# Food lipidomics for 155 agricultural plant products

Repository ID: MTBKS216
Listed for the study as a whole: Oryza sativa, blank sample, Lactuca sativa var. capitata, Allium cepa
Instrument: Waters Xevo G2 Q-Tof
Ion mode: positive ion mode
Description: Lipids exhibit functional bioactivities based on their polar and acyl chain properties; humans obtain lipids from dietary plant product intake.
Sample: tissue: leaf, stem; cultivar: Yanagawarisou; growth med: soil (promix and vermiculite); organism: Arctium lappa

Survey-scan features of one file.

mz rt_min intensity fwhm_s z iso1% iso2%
284.295 2.80 3.2e4 4 1 19 -
478.354 2.80 6.8e3 5 1 16 -
800.502 2.80 3.5e3 5 - - -
626.405 2.82 2.6e3 3 - - -
311.240 2.84 2.2e3 4 1 19 -
1071.548 2.85 2.1e3 5 3 169 -
788.499 2.85 1.6e3 7 - - -
604.425 2.87 2.4e3 9 - - -
599.408 2.88 4.7e3 10 - - -
604.435 2.88 1.9e3 15 - - -
491.351 2.88 1.8e3 6 - - -
310.312 2.90 1.7e3 6 - - -
448.342 2.91 3.2e3 8 - - -
1066.560 2.93 6.9e3 5 1 33 -
1066.894 2.93 5.3e3 4 - - -
824.548 2.95 3.0e4 6 1 50 -
611.464 2.95 2.9e4 8 1 38 10
773.517 2.95 2.8e4 6 1 51 14
808.554 2.95 2.4e4 6 - - -
776.511 2.95 6.7e3 9 1 56 10
813.512 2.95 6.2e3 8 1 49 -
810.557 2.95 3.6e3 7 - - -
822.557 2.95 1.8e3 12 - - -
811.481 2.95 1.6e3 7 - - -
806.537 2.98 1.5e4 7 1 55 -
789.509 2.98 1.1e4 7 - - -
437.325 3.03 1.8e4 8 1 26 -
455.353 3.03 2.9e3 5 - - -
628.422 3.04 5.5e3 6 - - -
179.071 3.04 3.2e3 8 - - -
584.420 3.06 1.3e4 9 - - -
850.597 3.06 3.7e3 11 - - -
434.805 3.06 1.8e3 6 2 59 -
964.614 3.06 1.7e3 6 - - -
585.427 3.08 3.0e4 9 1 36 8
948.627 3.08 1.5e3 5 - - -
209.081 3.10 2.0e3 9 - - -
480.370 3.10 1.8e3 6 - - -
391.283 3.12 3.9e4 7 1 28 4
149.025 3.12 1.1e4 7 1 10 -
167.035 3.12 7.3e3 7 - - -
279.160 3.12 5.9e3 8 - - -
814.557 3.12 2.7e3 13 - - -
181.124 3.12 2.0e3 14 - - -
790.521 3.12 1.8e3 9 - - -
613.482 3.15 2.8e3 9 1 45 -
371.314 3.15 2.6e3 6 - - -
815.550 3.15 1.9e3 7 - - -
808.551 3.18 1.7e4 11 1 37 -
810.568 3.18 4.2e3 9 - - -
826.566 3.18 4.0e3 7 1 48 -
775.536 3.18 3.5e3 6 1 48 22
791.526 3.18 2.0e3 7 - - -
849.582 3.18 1.6e3 7 - - -
856.521 3.20 2.1e5 3 1 50 21
800.544 3.20 2.5e3 6 - - -
179.073 3.20 2.1e3 9 1 9 -
796.547 3.20 2.0e3 12 1 57 -
784.545 3.22 2.6e4 5 1 50 12
604.415 3.22 3.6e3 7 - - -
401.784 3.22 3.0e3 4 2 35 -
339.270 3.22 2.8e3 7 - - -
409.779 3.24 2.1e3 5 1 35 -
926.586 3.24 1.8e3 7 - - -
312.326 3.25 8.3e3 4 1 15 -
826.598 3.25 2.4e3 5 - - -
383.368 3.27 4.5e3 4 1 25 -
580.462 3.27 1.7e3 4 1 45 -
615.499 3.28 2.6e3 4 1 48 -
777.552 3.28 2.0e3 3 - - -
592.455 3.29 3.2e3 5 1 49 -
832.520 3.30 6.0e3 4 1 54 22
790.555 3.30 2.7e3 15 1 49 -
774.560 3.30 1.9e3 14 - - -
738.505 3.31 1.2e4 5 1 49 -
425.800 3.32 2.0e3 3 2 44 -
338.342 3.34 6.3e4 4 1 29 3
675.673 3.34 6.4e3 3 - - -
840.545 3.34 2.7e3 11 - - -
850.596 3.34 4.0e3 7 1 68 -
1116.669 3.34 3.3e3 4 1 62 -
772.539 3.34 2.2e3 8 - - -
819.549 3.34 1.8e3 6 - - -
321.313 3.34 1.7e3 4 - - -
808.546 3.36 8.0e3 6 1 52 -
798.562 3.36 2.6e3 12 - - -
820.531 3.36 2.5e3 10 - - -
755.523 3.36 2.0e3 5 - - -
334.267 3.36 1.9e3 6 1 26 -
578.449 3.36 1.8e3 4 - - -
858.536 3.38 1.1e5 5 1 52 20
397.382 3.38 4.8e4 7 - - -
594.470 3.38 3.5e4 5 1 39 3
939.547 3.38 3.4e3 6 - - -
756.517 3.38 1.6e3 8 - - -
482.385 3.42 1.2e4 7 - - -
419.317 3.42 2.0e3 10 - - -
970.551 3.42 1.8e3 10 - - -
551.422 3.46 4.0e5 9 1 43 10
568.425 3.46 6.4e4 9 - - -
569.430 3.46 5.3e4 9 1 31 5
953.559 3.46 3.1e4 10 - - -
399.346 3.46 1.4e4 8 1 28 -
567.417 3.46 1.3e4 10 - - -
533.412 3.46 7.9e3 13 - - -
459.362 3.46 6.9e3 9 - - -
345.258 3.46 6.7e3 8 - - -
175.150 3.46 3.8e3 6 - - -
337.277 3.46 2.0e3 12 - - -
834.533 3.49 1.6e5 6 1 50 19
740.517 3.49 1.9e4 10 - - -
627.468 3.49 3.2e3 8 - - -
838.542 3.49 2.1e3 13 - - -
613.479 3.53 4.3e4 11 - - -
775.534 3.53 1.3e4 8 1 43 -
833.515 3.53 4.1e3 15 - - -
995.633 3.53 3.8e3 6 - - -
760.508 3.56 1.2e5 8 1 46 -
571.469 3.56 7.3e4 8 1 41 -
743.482 3.56 6.3e4 13 1 46 -
801.532 3.56 7.6e3 6 - - -
425.799 3.56 1.9e3 13 - - -
778.534 3.60 3.1e5 9 1 51 -
1523.019 3.60 9.1e3 7 1 86 -
404.776 3.60 3.2e3 11 2 49 -
850.587 3.60 1.6e3 17 - - -
1490.996 3.63 7.1e3 9 - - -
790.542 3.63 3.5e3 19 1 31 -
1489.011 3.63 3.3e3 11 - - -
1509.014 3.63 2.5e3 15 - - -
726.504 3.68 5.9e4 9 - - -
568.425 3.68 2.9e4 9 - - -
766.544 3.68 1.3e4 26 - - -
597.485 3.68 1.2e4 9 1 47 -
1487.007 3.68 5.1e3 7 - - -
765.532 3.68 3.1e3 11 - - -
791.543 3.68 1.7e3 15 - - -
762.525 3.71 1.2e5 17 1 45 -
551.423 3.71 8.9e4 9 1 44 9
573.486 3.71 8.1e4 11 1 43 -
852.556 3.71 7.8e4 11 1 47 -
745.498 3.71 6.9e4 13 1 47 -
575.502 3.71 6.2e4 16 1 40 11
836.540 3.71 5.3e4 11 - - -
700.490 3.71 2.1e4 9 1 39 -
754.535 3.71 1.3e4 9 1 40 -
1581.030 3.71 6.4e3 13 - - -
804.564 3.71 2.0e3 15 - - -
1475.018 3.74 2.2e3 11 - - -
792.559 3.78 2.3e6 9 1 48 14
613.482 3.78 2.9e5 6 - - -
775.533 3.78 2.9e4 9 1 50 -
335.259 3.78 2.7e4 13 - - -
757.524 3.78 1.1e4 9 - - -
1555.080 3.78 1.1e4 9 1 93 47
337.272 3.78 6.8e3 9 - - -
616.492 3.78 5.0e3 9 - - -
780.551 3.82 4.8e5 9 1 49 14
738.507 3.82 1.1e5 11 1 48 12
747.515 3.82 3.8e4 13 1 41 11
765.546 3.82 2.8e4 7 - - -
1527.058 3.82 9.8e3 11 - - -
862.568 3.82 8.2e3 20 - - -
742.539 3.82 7.9e3 13 1 54 -
1478.049 3.82 5.2e3 13 - - -
1529.070 3.82 3.7e3 9 - - -
1465.072 3.82 2.4e3 11 - - -
812.558 3.82 2.4e3 11 - - -
932.627 3.85 5.0e5 7 1 52 17
728.521 3.85 4.2e4 11 1 42 25
549.486 3.85 2.4e4 7 - - -
702.505 3.85 2.0e4 9 1 42 -
1491.042 3.85 1.8e4 7 1 96 49
721.502 3.85 1.3e4 9 - - -
1465.026 3.85 8.3e3 9 1 114 -
599.502 3.85 8.3e3 15 1 42 15
711.496 3.85 6.6e3 7 1 57 10
685.479 3.85 3.8e3 9 - - -
1501.051 3.85 2.4e3 13 1 68 -
958.645 3.89 5.3e4 7 - - -
768.557 3.89 3.3e4 11 1 46 -
429.372 3.89 1.7e4 9 1 39 -
554.513 3.89 1.4e4 7 - - -
762.547 3.89 6.4e3 11 - - -
1512.102 3.93 1.1e4 11 - - -
1479.066 3.93 8.2e3 6 1 70 -
1467.044 3.93 7.7e3 8 1 82 -
1514.094 3.93 4.1e3 6 - - -
814.601 3.93 3.0e3 9 - - -
756.552 3.96 7.8e5 8 1 45 -
794.576 3.96 4.8e5 6 1 49 15
551.503 3.96 2.6e4 6 - - -
1538.118 3.96 2.3e4 8 1 92 -
759.562 3.96 1.9e4 8 - - -
1560.114 3.96 1.3e4 11 1 64 28
723.517 3.96 1.1e4 6 - - -
1534.100 3.96 9.2e3 6 - - -
1505.076 3.96 8.1e3 15 1 72 14
1541.123 3.96 4.3e3 6 - - -
782.567 4.00 1.1e6 11 1 47 13
714.505 4.00 1.1e5 6 1 47 -
1564.127 4.00 1.8e4 8 1 84 -
744.551 4.00 1.4e4 11 1 45 -
1496.069 4.00 1.3e4 11 1 96 47
1443.044 4.00 7.2e3 11 1 67 -
1428.014 4.00 6.6e3 13 - - -
743.533 4.00 5.6e3 20 - - -
1531.096 4.00 5.4e3 6 - - -
1519.069 4.00 4.6e3 17 - - -
1463.028 4.00 2.0e3 11 - - -
704.520 4.03 5.1e4 9 1 42 -
1469.058 4.03 2.9e4 9 1 103 51
766.557 4.03 2.2e4 9 1 46 19
577.517 4.03 2.1e4 9 1 45 -
1522.081 4.03 2.1e4 6 1 98 11
749.532 4.03 1.2e4 9 1 41 -
687.494 4.03 1.0e4 9 - - -
1454.038 4.03 3.7e3 10 1 22 -
1490.041 4.03 3.1e3 8 - - -
840.620 4.03 3.1e3 13 1 60 -
934.643 4.07 1.0e5 9 1 56 18
713.510 4.07 2.5e3 7 - - -
732.552 4.11 1.7e4 9 1 40 -
808.580 4.11 1.3e4 15 - - -
809.552 4.11 2.6e3 15 - - -
728.518 4.11 1.8e3 11 - - -
1516.125 4.14 9.9e4 6 1 91 43
770.572 4.14 8.6e4 9 1 50 -
1540.123 4.14 1.1e4 17 1 72 -
1514.113 4.14 3.4e3 10 1 85 -
758.323 4.14 1.9e3 13 1 62 -
758.565 4.18 1.8e6 8 1 45 11
1474.078 4.18 5.6e4 6 1 89 44
759.462 4.18 2.9e3 13 - - -
1499.098 4.18 1.6e3 17 - - -
716.518 4.21 3.7e5 8 1 44 12
796.589 4.21 1.5e5 8 - - -
960.657 4.21 6.7e4 8 1 57 19
798.596 4.21 2.3e4 8 - - -
1495.069 4.21 7.9e3 15 - - -
793.562 4.21 6.6e3 17 - - -
1538.122 4.21 6.1e3 10 - - -
619.526 4.21 4.9e3 10 - - -
816.621 4.21 3.5e3 17 - - -
779.558 4.21 2.5e3 15 - - -
919.552 4.21 2.0e3 15 - - -
906.516 4.21 1.8e3 17 - - -
1500.095 4.25 1.2e4 8 1 91 45
577.515 4.25 6.5e3 11 - - -
1447.071 4.25 2.8e3 11 1 102 -
784.580 4.28 5.4e5 13 1 48 14
742.534 4.28 6.2e4 9 1 46 -
1542.141 4.28 1.9e4 11 1 94 40
706.535 4.28 1.0e4 9 1 40 -
1568.157 4.28 7.9e3 11 1 91 47
746.571 4.28 4.3e3 11 1 41 -
842.632 4.28 3.7e3 15 - - -
1526.110 4.28 3.4e3 15 - - -
630.506 4.32 1.3e4 9 - - -
579.532 4.32 8.6e3 9 - - -
905.504 4.32 2.7e3 17 - - -
430.377 4.36 4.4e4 9 - - -
810.596 4.36 2.4e4 11 1 46 -
429.371 4.36 2.2e4 9 - - -
732.551 4.36 7.5e3 9 1 36 -
925.527 4.36 3.6e3 13 1 65 -
551.424 4.36 3.2e3 13 - - -
790.620 4.36 1.9e3 13 - - -
772.587 4.39 6.8e4 9 1 48 12
734.564 4.39 9.7e3 11 - - -
778.532 4.39 1.8e3 9 - - -
962.672 4.43 2.0e4 13 - - -
887.492 4.43 4.3e3 6 - - -
964.678 4.43 4.1e3 8 - - -
907.516 4.46 4.0e5 8 1 72 40
718.535 4.46 1.0e4 11 1 43 -
527.454 4.46 5.9e3 11 - - -
619.527 4.46 3.6e3 9 - - -
569.432 4.46 3.1e3 15 - - -
798.604 4.50 3.8e4 13 1 52 14
906.508 4.50 1.0e4 13 - - -
568.425 4.50 2.5e3 13 - - -
921.507 4.50 1.5e3 12 1 68 -
760.580 4.53 2.0e5 14 1 51 13
537.477 4.53 4.9e3 9 1 32 -
744.550 4.61 2.1e4 8 1 47 13
967.539 4.61 7.9e3 15 1 78 43
844.657 4.61 1.7e3 10 1 85 -
786.596 4.63 1.9e5 12 1 52 14
597.478 4.63 1.8e3 11 - - -
445.364 4.63 1.6e3 13 - - -
770.566 4.66 1.5e4 6 1 46 -
889.506 4.66 7.3e3 6 - - -
774.601 4.66 6.0e3 8 - - -
786.473 4.66 1.7e3 12 - - -
812.612 4.68 2.4e4 12 1 51 17
537.532 4.68 7.8e3 8 - - -
568.424 4.71 2.7e3 9 - - -
907.517 4.74 9.1e4 7 1 75 41
885.542 4.74 2.1e3 11 1 45 -
608.523 4.77 3.7e4 8 1 42 -
801.614 4.77 2.0e3 13 - - -
816.653 4.81 7.0e4 8 1 51 16
800.621 4.81 8.4e3 10 - - -
591.495 4.81 4.9e3 10 - - -
634.539 4.84 4.5e4 8 - - -
573.487 4.84 4.7e3 10 - - -
337.276 4.84 1.9e3 14 - - -
539.491 4.88 1.5e5 8 1 43 9
451.355 4.91 7.8e3 5 1 26 -
599.501 4.91 5.2e3 7 1 42 -
891.525 4.93 4.3e4 6 1 71 36
890.516 4.93 5.5e3 6 - - -
869.555 4.93 2.2e3 8 - - -
788.613 4.96 1.5e4 13 1 41 -
555.488 4.96 1.2e4 6 1 39 12
1446.998 4.96 2.3e3 8 - - -
565.507 4.98 4.9e3 8 - - -
429.371 5.00 7.5e3 7 1 25 -
409.382 5.00 4.7e3 10 1 27 -
533.456 5.00 4.1e3 5 - - -
486.429 5.00 1.7e3 7 - - -
909.529 5.01 5.2e3 11 1 81 44
663.452 5.04 3.8e4 6 1 51 -
830.673 5.04 1.3e4 6 1 51 -
680.479 5.04 1.3e4 6 1 48 -
908.524 5.04 3.0e3 10 - - -
668.613 5.04 1.7e3 6 - - -
499.476 5.04 1.7e3 9 - - -
610.539 5.07 1.5e5 8 1 44 11
313.273 5.07 1.5e4 7 - - -
772.582 5.07 1.3e4 7 1 44 14
337.274 5.07 1.0e4 7 1 21 -
593.512 5.07 7.2e3 7 1 35 -
615.495 5.07 7.2e3 7 1 39 -
721.505 5.07 6.6e3 7 - - -
652.582 5.07 4.9e3 7 - - -
903.566 5.07 2.6e3 7 - - -
551.423 5.07 2.5e3 9 - - -
624.557 5.07 1.6e3 7 - - -
800.658 5.11 3.4e3 9 - - -
925.530 5.11 2.5e3 8 - - -
577.521 5.11 1.6e3 11 1 55 -
575.502 5.12 4.0e4 6 1 40 -
565.567 5.12 8.4e3 6 - - -
814.630 5.12 7.6e3 11 1 53 17
535.470 5.12 4.8e3 8 - - -
885.551 5.15 6.6e4 6 1 63 22
636.556 5.15 1.8e4 6 1 38 18
654.602 5.18 1.6e4 6 - - -
1547.137 5.18 5.5e3 5 - - -
637.567 5.18 1.9e3 13 - - -
865.529 5.18 1.5e3 6 - - -
893.866 5.23 2.2e3 6 - - -
893.541 5.25 8.0e5 11 1 71 38
892.534 5.25 1.1e5 8 - - -
1340.308 5.25 1.6e3 6 2 158 -
570.443 5.27 7.9e3 8 1 41 -
891.525 5.27 4.9e3 9 - - -
937.532 5.27 4.9e3 9 1 65 40
682.632 5.27 2.7e3 8 1 24 -
844.686 5.30 3.3e4 8 1 53 14
907.521 5.30 4.7e3 12 1 85 40
798.600 5.30 2.6e3 8 1 30 -
788.614 5.30 2.5e3 13 - - -
758.573 5.33 6.3e3 15 1 57 -
887.562 5.33 2.0e3 10 - - -
552.432 5.36 4.6e4 14 1 49 11
567.525 5.36 4.2e4 7 1 39 -
953.564 5.36 1.7e4 9 1 82 36
758.568 5.36 7.2e3 36 1 49 -
852.671 5.36 5.5e3 7 1 49 -
760.581 5.36 4.9e3 12 1 41 -
784.583 5.36 3.4e3 12 1 22 -
786.598 5.36 3.0e3 22 1 70 -
756.551 5.36 1.5e3 49 - - -
612.556 5.39 7.8e3 9 - - -
828.688 5.39 5.2e3 9 - - -
551.500 5.39 3.7e3 9 - - -
782.565 5.39 3.3e3 26 - - -
429.373 5.39 2.8e3 9 - - -
657.623 5.39 1.5e3 9 - - -
535.429 5.45 2.1e4 10 1 38 7
749.622 5.45 1.1e4 9 - - -
784.658 5.45 6.1e3 10 1 71 -
669.622 5.45 2.9e3 7 - - -
664.624 5.45 2.5e3 9 - - -
594.535 5.45 1.7e3 9 1 45 -
976.738 5.45 1.7e3 9 1 56 -
545.508 5.47 9.0e3 7 1 50 -
583.521 5.47 4.7e3 5 - - -
1002.753 5.47 4.1e3 11 - - -
840.654 5.47 3.5e3 14 1 41 -
867.540 5.47 2.8e3 11 1 64 -
578.519 5.47 2.6e3 11 - - -
551.425 5.47 2.4e3 32 - - -
561.487 5.50 4.5e3 9 - - -
859.710 5.50 3.1e3 7 - - -
951.589 5.50 2.2e3 11 - - -
800.614 5.53 3.1e4 7 1 47 13
